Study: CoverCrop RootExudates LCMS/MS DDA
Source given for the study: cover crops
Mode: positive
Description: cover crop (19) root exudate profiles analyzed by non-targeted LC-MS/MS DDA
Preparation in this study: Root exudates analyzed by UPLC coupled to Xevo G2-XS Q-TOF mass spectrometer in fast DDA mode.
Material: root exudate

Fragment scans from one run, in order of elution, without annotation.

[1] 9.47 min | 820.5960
117.0903 21
173.1208 7
175.1327 39
175.1428 18
233.1707 13
291.2252 20
407.3060 9
695.1956 7
803.5853 11
820.5993 100

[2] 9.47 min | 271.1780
81.0694 55
95.0839 58
95.0924 36
109.1021 100
123.0530 39
169.1005 45
183.1177 44
197.1337 53
201.1323 75
241.0896 46

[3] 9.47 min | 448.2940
155.0943 2
206.1571 2
208.0401 3
255.0996 2
286.1888 3
351.1391 3
367.1291 2
407.1834 100
408.1828 19
408.2049 2

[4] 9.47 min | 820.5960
89.0600 13
115.0787 26
117.0916 100
175.1323 74
233.1767 25
291.2196 35
349.2582 15
465.3363 20
486.2559 10
552.2900 19

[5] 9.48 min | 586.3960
89.0579 23
103.0413 100
133.0850 46
147.1039 11
175.1005 13
177.1104 13
191.0943 13
429.2309 25
437.2636 11
545.2397 11

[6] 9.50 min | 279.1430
201.0463 100
202.0460 6
209.0975 16
221.0953 6
235.1137 7
236.1187 7
237.1238 6
249.1258 13
250.1353 9
264.1494 17

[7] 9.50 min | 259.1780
62.9907 15
132.0204 28
133.0314 100
165.0715 27
180.1033 15
195.1161 20
199.1087 8
208.0862 13
226.0954 29
253.0558 10

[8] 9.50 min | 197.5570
128.0628 100
129.0673 44
141.0717 94
142.0789 38
152.0625 44
153.0662 53
169.0731 59
181.0665 52
182.0764 52
183.0836 62

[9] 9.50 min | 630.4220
89.0597 28
103.0393 100
133.0843 62
133.0920 36
147.0673 20
175.1013 21
177.1129 51
191.0918 45
473.2535 53
624.6899 22

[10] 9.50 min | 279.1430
201.0469 100
202.0463 9
209.0978 17
221.0985 10
235.1152 7
236.1208 10
237.1277 8
249.1286 18
250.1351 10
264.1512 29

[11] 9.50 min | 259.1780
118.0054 19
132.0254 29
133.0304 100
133.0388 16
142.0360 14
208.0938 22
226.1011 56
227.1109 14
241.1195 16
259.1760 22

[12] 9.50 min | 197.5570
128.0634 100
129.0713 30
141.0713 67
153.0648 23
153.0807 24
155.0831 45
167.0889 24
169.0633 26
182.0693 25
183.0856 33
